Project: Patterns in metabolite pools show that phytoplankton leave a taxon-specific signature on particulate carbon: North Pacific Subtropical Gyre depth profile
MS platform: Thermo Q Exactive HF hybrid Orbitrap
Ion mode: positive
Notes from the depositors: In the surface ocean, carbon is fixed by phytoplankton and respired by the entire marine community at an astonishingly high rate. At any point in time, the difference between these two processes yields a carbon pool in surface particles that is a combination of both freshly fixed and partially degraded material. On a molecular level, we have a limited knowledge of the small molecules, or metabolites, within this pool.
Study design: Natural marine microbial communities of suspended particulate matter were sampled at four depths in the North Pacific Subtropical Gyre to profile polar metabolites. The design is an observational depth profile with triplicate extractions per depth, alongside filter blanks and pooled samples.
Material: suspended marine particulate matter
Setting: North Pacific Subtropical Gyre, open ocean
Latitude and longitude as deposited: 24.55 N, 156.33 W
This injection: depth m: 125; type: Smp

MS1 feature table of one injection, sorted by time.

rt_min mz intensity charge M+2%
10.60 269.248 3.2e4 - -
10.60 299.306 2.6e4 - -
10.61 321.243 2.6e5 1 -
10.62 259.165 2.7e4 - -
10.62 111.021 1.9e5 - -
10.62 388.244 2.7e4 - -
10.64 111.021 2.0e5 - -
10.65 105.034 5.6e4 - -
10.65 123.046 3.4e4 - -
10.66 343.154 1.5e5 1 -
10.66 388.212 1.2e5 1 -
10.66 348.162 5.0e4 - -
10.66 131.035 2.6e4 - -
10.66 365.136 3.0e5 1 -
10.66 285.167 4.4e4 - -
10.66 301.141 4.3e4 - -
10.67 360.181 6.5e4 1 -
10.68 216.096 3.4e4 - -
10.69 91.030 5.9e4 - -
10.69 430.889 3.2e4 - -
10.69 277.180 3.7e4 1 -
10.69 432.886 2.6e4 - -
10.71 730.495 3.9e4 1 -
10.71 279.159 3.1e5 1 -
10.71 190.050 8.0e4 1 -
10.71 205.086 5.0e4 - -
10.71 326.194 4.6e4 1 -
10.73 336.311 4.5e4 1 -
10.73 325.293 2.7e4 - -
10.74 91.030 6.3e4 - -
10.74 341.267 6.1e4 1 -
10.74 319.285 5.2e4 1 -
10.75 141.047 4.9e4 - -
10.75 209.190 2.7e4 - -
10.75 475.298 4.4e4 1 -
10.76 275.258 4.6e4 1 -
10.76 123.046 3.3e4 - -
10.76 281.266 2.7e4 - -
10.78 91.030 6.4e4 - -
10.82 123.046 3.0e4 - -
10.83 156.991 7.9e4 - -
10.83 238.199 3.2e4 - -
10.86 123.046 3.0e4 - -
10.88 130.035 3.2e4 - -
10.90 256.264 3.8e4 - -
10.92 526.432 2.6e4 1 -
10.93 482.406 6.5e4 1 -
10.93 219.175 5.1e4 1 -
10.93 131.035 2.9e4 - -
10.94 91.055 2.9e5 1 -
10.94 358.202 1.9e5 1 -
10.94 335.126 1.7e5 1 -
10.94 319.152 1.6e5 1 -
10.94 205.086 1.1e5 1 -
10.94 190.050 1.1e5 1 -
10.94 94.546 3.4e4 - -
10.94 343.097 2.7e4 - -
10.94 121.029 2.6e4 - -
10.95 438.379 1.4e5 1 -
10.95 443.335 8.5e4 1 -
10.95 421.353 3.5e4 1 -
10.95 283.263 2.6e4 - -
10.95 91.030 7.0e4 - -
10.96 123.046 3.0e4 - -
10.97 297.243 3.3e4 1 -
10.97 143.061 5.0e4 - -
10.97 131.035 2.7e4 - -
10.98 394.353 1.7e5 1 -
10.98 399.309 9.0e4 1 -
10.98 377.327 8.0e4 1 -
10.98 422.384 3.4e4 1 -
10.99 350.327 8.4e4 1 -
10.99 355.282 1.3e5 1 -
10.99 339.308 7.2e4 1 -
10.99 333.300 3.3e4 - -
11.00 156.991 8.0e4 - -
11.00 788.537 3.9e4 - -
11.00 131.035 2.6e4 - -
11.02 554.257 3.9e4 1 -
11.02 625.230 3.6e4 1 -
11.03 519.220 9.9e4 1 13
11.05 216.096 4.1e4 - -
11.06 141.047 3.0e4 - -
11.06 123.046 3.0e4 - -
11.09 95.050 1.3e5 - -
11.10 625.230 5.0e4 1 -
11.12 111.021 3.9e5 - -
11.12 156.991 1.9e5 - -
11.12 223.989 1.7e5 - -
11.12 181.015 9.0e4 - -
11.12 91.030 6.8e4 - -
11.12 138.996 6.4e4 - -
11.12 141.984 5.6e4 - -
11.12 195.020 5.3e4 - -
11.12 215.983 3.9e4 - -
11.12 183.010 3.1e4 - -
11.12 198.017 2.9e4 - -
11.12 199.988 3.1e5 1 -
11.13 688.625 3.1e4 1 -
11.13 123.046 3.0e4 - -
11.14 188.564 3.5e4 - -
11.16 123.046 3.4e4 - -
11.18 216.095 3.2e4 - -
11.18 131.035 2.7e4 - -
11.18 349.274 6.8e4 1 -
11.20 91.030 6.9e4 - -
11.22 111.021 1.9e5 - -
11.23 299.258 5.8e4 1 -
11.24 846.580 3.9e4 1 -
11.27 301.216 3.0e4 - -
11.28 496.422 7.2e4 1 -
11.31 452.395 1.5e5 1 -
11.31 457.351 9.8e4 1 -
11.31 435.369 4.1e4 1 -
11.33 111.021 1.9e5 - -
11.33 131.035 2.9e4 - -
11.34 413.324 8.8e4 1 -
11.35 408.369 1.9e5 1 -
11.35 391.342 8.0e4 1 -
11.36 91.030 7.9e4 - -
11.36 123.046 3.3e4 - -
11.37 94.046 2.1e5 - -
11.37 369.298 6.3e4 1 -
11.37 353.324 3.9e4 1 -
11.38 364.342 4.4e4 1 -
11.38 216.095 4.2e4 - -
11.40 188.564 4.3e4 - -
11.40 403.233 5.0e4 1 -
11.40 402.358 2.7e4 1 -
11.42 642.480 2.6e4 1 -
11.43 141.047 3.0e4 - -
11.44 111.021 2.0e5 - -
11.44 598.453 3.2e4 1 -
11.44 131.035 2.6e4 - -
11.46 123.046 2.8e4 - -
11.47 100.113 1.5e5 - -
11.50 554.427 4.1e4 1 -
11.51 111.021 2.0e5 - -
11.53 131.035 2.7e4 - -
11.54 123.046 3.5e4 - -
11.55 95.044 4.1e4 - -
11.55 510.401 3.8e4 1 -
11.60 466.375 3.7e4 1 -
11.61 336.326 3.4e4 1 -
11.62 216.095 3.3e4 - -
11.63 123.046 3.0e4 - -
11.63 131.035 2.7e4 - -
11.66 427.304 2.8e4 1 -
11.66 422.348 3.5e4 - -
11.66 123.046 2.9e4 - -
11.67 111.021 1.9e5 - -
11.68 131.035 2.7e4 - -
11.68 111.021 1.8e5 - -
11.69 256.264 1.9e5 1 -
11.70 91.030 7.8e4 - -
11.70 317.314 3.9e4 1 -
11.71 284.295 4.6e4 1 -
11.72 623.251 4.1e4 1 -
11.73 156.991 6.9e4 - -
11.74 111.021 1.6e5 - -
11.74 131.035 2.7e4 - -
11.74 383.277 2.6e4 1 -
11.76 130.522 3.8e4 - -
11.78 284.331 5.0e4 1 -
11.80 441.243 2.2e5 1 8
11.80 504.311 8.4e4 1 11
11.80 459.253 5.0e4 1 -
11.81 476.280 2.7e5 1 9
11.81 481.235 7.8e4 1 9
11.81 95.050 8.8e4 - -
11.81 192.062 4.5e4 - -
11.81 123.046 2.8e4 - -
11.83 212.986 4.3e4 - -
11.86 131.035 2.8e4 - -
11.88 312.677 3.5e4 - -
11.88 130.534 2.7e5 - -
11.88 111.021 1.9e5 - -
11.88 519.370 3.9e4 2 -
11.90 425.288 2.6e5 1 3
11.90 420.332 1.2e5 1 -
11.90 171.138 1.1e5 1 -
11.90 403.306 6.6e4 1 -
11.90 408.313 4.4e4 - -
11.91 131.035 3.0e4 - -
11.92 123.046 2.7e4 - -
11.95 123.046 2.5e4 - -
11.96 270.316 5.6e4 1 -
11.96 131.035 2.6e4 - -
12.00 156.991 6.5e4 - -
12.01 111.021 1.6e5 - -
12.02 131.035 2.8e4 - -
12.07 548.391 5.3e4 2 -
12.11 111.021 1.5e5 - -
12.11 131.035 2.7e4 - -
12.11 609.340 2.5e4 - -
12.12 593.367 4.3e4 1 -
12.14 604.385 2.7e4 1 -
12.16 216.096 4.3e4 - -
12.16 310.311 3.7e4 1 -
12.17 169.141 8.9e4 - -
12.18 111.021 1.7e5 - -
12.18 215.980 1.1e5 - -
12.18 430.389 4.3e4 1 -
12.20 213.983 3.5e5 - -
12.23 156.991 6.7e4 - -
12.23 637.230 2.6e4 1 -
12.23 111.021 1.7e5 - -
12.23 577.411 7.2e4 2 -
12.23 568.898 2.9e4 2 -
12.26 131.035 3.1e4 - -
12.28 271.275 3.1e5 1 -
12.28 216.096 3.8e4 - -
12.29 91.030 7.8e4 - -
12.30 111.021 1.7e5 - -
12.30 94.546 3.1e4 - -
12.32 131.035 3.4e4 - -
12.35 111.021 1.7e5 - -
12.37 284.295 1.0e5 1 -
12.39 606.432 6.5e4 2 -
12.39 597.919 3.1e4 2 -
12.42 216.096 3.3e4 - -
12.45 156.991 5.7e4 - -
12.51 111.021 1.5e5 - -
12.54 111.021 1.5e5 - -
12.54 635.454 6.4e4 2 -
12.55 554.177 4.8e4 1 22
12.55 371.102 3.6e4 - -
12.55 626.940 3.3e4 2 -
12.55 637.931 2.5e4 2 -
12.55 131.035 3.1e4 - -
12.63 111.021 1.5e5 - -
12.66 216.095 3.2e4 - -
12.68 664.474 6.5e4 2 -
12.68 655.961 3.3e4 2 -
12.73 338.342 1.7e5 1 -
12.73 228.196 3.0e4 - -
12.74 384.347 1.8e5 1 -
12.74 156.991 5.2e4 - -
12.76 111.021 1.3e5 - -
12.81 684.982 2.9e4 2 -
12.81 693.495 5.5e4 2 -
12.84 111.021 1.5e5 - -
12.86 131.035 3.0e4 - -
12.87 216.096 3.4e4 - -
12.88 156.991 4.9e4 - -
12.89 95.050 4.0e4 - -
12.93 722.516 6.7e4 2 -
12.94 714.003 3.4e4 2 -
12.95 371.316 6.6e4 1 -
12.96 111.021 1.5e5 - -
12.96 156.991 4.6e4 - -
12.99 111.021 1.5e5 - -
13.02 156.991 5.0e4 - -
13.05 743.024 3.5e4 2 -
13.06 751.537 5.5e4 2 -
13.06 754.015 2.7e4 2 -
13.11 131.035 2.9e4 - -
13.17 628.195 4.7e4 1 28
13.17 780.558 4.5e4 2 -
13.18 772.045 3.1e4 2 -
13.20 156.991 4.8e4 - -
13.20 111.021 1.2e5 - -
13.23 131.035 2.6e4 - -
13.27 801.066 2.8e4 2 -
13.28 809.579 4.6e4 2 -
13.28 156.991 4.5e4 - -
13.29 111.021 1.2e5 - -
13.33 156.991 4.2e4 - -
13.34 124.041 3.0e4 - -
13.38 111.021 1.2e5 - -
13.38 131.035 2.7e4 - -
13.38 838.600 3.4e4 2 -
13.39 156.991 4.2e4 - -
13.50 419.316 4.1e4 1 -
13.50 111.021 1.2e5 - -
13.55 111.021 1.2e5 - -
13.55 131.035 2.6e4 - -
13.64 205.017 8.2e4 - -
13.64 111.021 1.3e5 - -
13.64 216.096 4.3e4 - -
13.64 182.027 2.7e4 - -
13.65 95.050 3.5e4 - -
13.67 156.991 4.0e4 - -
13.68 111.021 1.3e5 - -
13.68 124.041 2.7e4 - -
13.70 702.214 4.6e4 1 40
13.73 111.021 1.2e5 - -
13.74 104.037 3.7e4 - -
13.77 124.041 2.6e4 - -
13.78 111.021 1.2e5 - -
13.80 494.320 2.5e4 1 -
13.81 477.294 5.5e4 1 -
13.83 92.038 1.4e5 - -
13.88 156.991 3.8e4 - -
13.89 447.347 1.4e5 - -
13.89 531.409 8.8e4 1 -
13.94 156.991 3.5e4 - -
13.96 111.021 1.1e5 - -
14.00 111.021 1.0e5 - -
14.06 394.405 3.6e4 1 -
14.06 509.505 3.5e4 1 -
14.12 368.426 1.1e5 1 3
14.15 156.991 3.0e4 - -
14.16 776.233 3.7e4 1 50
14.18 111.021 1.0e5 - -
14.18 537.536 3.1e4 - -
14.20 111.021 8.8e4 - -
14.23 111.021 8.7e4 - -
14.26 111.021 9.6e4 - -
14.29 131.035 2.5e4 - -
14.29 111.021 9.0e4 - -
14.30 536.166 5.4e4 1 24
14.37 111.021 8.6e4 - -
14.41 111.021 8.6e4 - -
14.44 543.544 1.1e5 1 8
14.44 559.518 8.4e4 1 8
14.44 582.594 6.5e4 1 8
14.45 111.021 8.7e4 - -
14.56 850.252 2.7e4 1 55
14.62 111.021 8.9e4 - -
14.64 520.437 4.0e4 1 -
14.65 532.440 3.5e4 1 -
14.66 515.414 4.6e4 1 -
14.67 111.021 9.2e4 - -
14.68 216.096 3.0e4 - -
14.73 91.030 8.6e4 - -
14.78 610.185 3.5e4 1 28
14.79 571.576 1.0e5 1 8
14.79 610.625 7.0e4 1 7
14.80 587.549 8.0e4 1 8
14.81 111.021 7.3e4 - -
14.90 111.021 7.3e4 - -
14.92 663.454 3.7e5 1 11
14.92 708.512 1.6e5 1 11
14.92 680.481 7.4e4 1 13
14.92 685.436 2.8e4 1 -
14.93 111.021 7.1e4 - -
14.95 216.096 2.8e4 - -
15.03 216.096 3.1e4 - -
15.07 111.021 7.3e4 - -
15.08 216.096 2.7e4 - -
15.14 593.599 1.6e5 1 9
15.18 216.095 2.9e4 - -
15.22 105.045 7.8e4 - -
15.50 216.096 2.8e4 - -
15.62 216.096 3.4e4 - -
15.72 216.096 2.7e4 - -
15.99 216.096 2.9e4 - -
16.11 216.096 2.7e4 - -
16.39 182.033 6.6e4 - -
16.39 184.030 2.6e4 - -
16.43 216.096 2.5e4 - -
16.49 209.202 2.5e4 - -
16.99 102.128 3.4e4 - -
16.99 101.071 2.7e5 - -
17.02 165.114 2.6e4 - -
17.08 247.167 4.6e4 - -
17.11 123.092 4.8e4 - -
17.39 104.108 7.6e4 - -
17.49 144.102 2.9e4 - -
17.67 109.023 3.9e4 - -
17.68 225.196 6.8e4 - -
17.70 110.522 5.6e4 - -
17.71 130.534 1.5e5 - -
17.73 94.066 2.2e5 1 -
17.76 200.147 2.0e5 1 -
17.76 205.017 1.3e5 - -
17.78 111.021 1.1e5 - -
17.79 112.018 4.1e4 - -
17.81 131.534 1.2e5 - -
17.81 181.015 4.1e4 - -
17.81 226.035 3.9e4 - -
17.83 114.559 5.1e4 - -
17.83 139.988 5.6e4 - -
17.83 182.985 4.9e4 1 -
17.86 162.043 2.7e5 - -
17.86 207.018 2.5e4 - -
17.92 132.531 4.8e4 - -
17.94 249.111 5.2e4 1 -
17.94 329.157 4.0e4 - -
17.94 708.512 2.6e4 - -
17.94 503.283 3.0e4 - -
17.96 144.982 2.6e5 - -
17.96 146.981 1.2e5 - -
17.96 210.088 3.7e4 - -
17.98 124.063 5.0e4 - -
17.98 173.082 4.7e4 - -
17.99 133.063 1.8e5 - -
17.99 133.061 4.8e4 - -
